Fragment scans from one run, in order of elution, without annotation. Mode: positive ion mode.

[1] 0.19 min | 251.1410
<Mz>245.2473 243.8013 207.7892 204.1037 203.1079 191.1094 186.0930 175.9074 167.0973 148.0776 133.9555 111.0505 104.0705 90.0729 89.9571 70.0387 56.9377</Mz>
<I>69 71 137 1000 222 76 111 68 76 625 89 57 138 61 123 73 58</I>

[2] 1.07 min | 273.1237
<Mz>257.3173 246.0262 228.0152 207.9711 207.7861 171.9591 170.0600 165.9781 146.1754 126.0530 89.9579</Mz>
<I>41 88 1000 46 80 111 68 49 43 40 70</I>

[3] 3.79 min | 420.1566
<Mz>299.0803 284.0648 163.0423 145.0318</Mz>
<I>592 48 1000 94</I>

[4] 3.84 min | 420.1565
<Mz>299.0807 284.0661 163.0424 145.0320</Mz>
<I>625 63 1000 88</I>

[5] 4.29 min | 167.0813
<Mz>167.0813 162.0075 143.9967 130.0671 125.9863 121.0760 102.9703 84.9598</Mz>
<I>73 75 418 52 406 80 62 1000</I>

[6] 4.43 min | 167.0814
<Mz>167.0818 162.0075 143.9969 130.0670 125.9864 121.0762 121.0650 102.9704 84.9598</Mz>
<I>72 81 412 47 405 74 45 63 1000</I>

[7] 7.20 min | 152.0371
<Mz>146.0298 143.8782 142.8733 129.0200 128.0193 124.9177 121.9536 95.0398 89.9544 87.9087 84.1019 81.9006 81.0818 80.9243 73.0436 72.8971 68.9988 54.0352</Mz>
<I>337 71 58 154 1000 58 55 59 104 51 57 77 58 50 49 47 57 49</I>

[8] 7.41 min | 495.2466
<Mz>389.7488 374.1711 284.0659 257.2477 207.7866 166.0867</Mz>
<I>83 1000 115 49 49 186</I>

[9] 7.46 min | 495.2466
<Mz>477.7489 448.7451 442.8077 418.6873 391.2177 389.8298 389.7836 374.1711 346.8206 335.1794 329.6888 284.0658 259.9720 257.3040 237.0449 226.1487 207.7868 166.0866</Mz>
<I>46 60 45 58 51 52 133 1000 47 46 89 128 55 58 46 44 70 224</I>

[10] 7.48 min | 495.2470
<Mz>448.7585 415.7865 401.9771 399.3038 389.7657 374.1711 356.7088 329.7020 323.2762 284.0659 257.2649 251.1898 201.1611 176.8415 166.0866 143.0885 125.9166</Mz>
<I>85 55 50 63 93 1000 53 74 56 190 70 40 48 53 233 55 53</I>

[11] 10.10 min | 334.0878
<Mz>318.1957 313.9030 284.0659 270.0877 265.0736 259.0533 257.2888 257.2593 257.1405 231.0589 215.0640 214.2010 207.7811 203.0639 189.0333 170.0828 143.8799</Mz>
<I>43 44 144 106 45 114 47 41 44 1000 122 40 61 331 294 44 48</I>

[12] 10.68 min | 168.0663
<Mz>168.0656 162.0077 143.9970 125.9865 102.9704 84.9599</Mz>
<I>56 80 429 366 70 1000</I>

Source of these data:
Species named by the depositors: Actinobacteria
Dataset: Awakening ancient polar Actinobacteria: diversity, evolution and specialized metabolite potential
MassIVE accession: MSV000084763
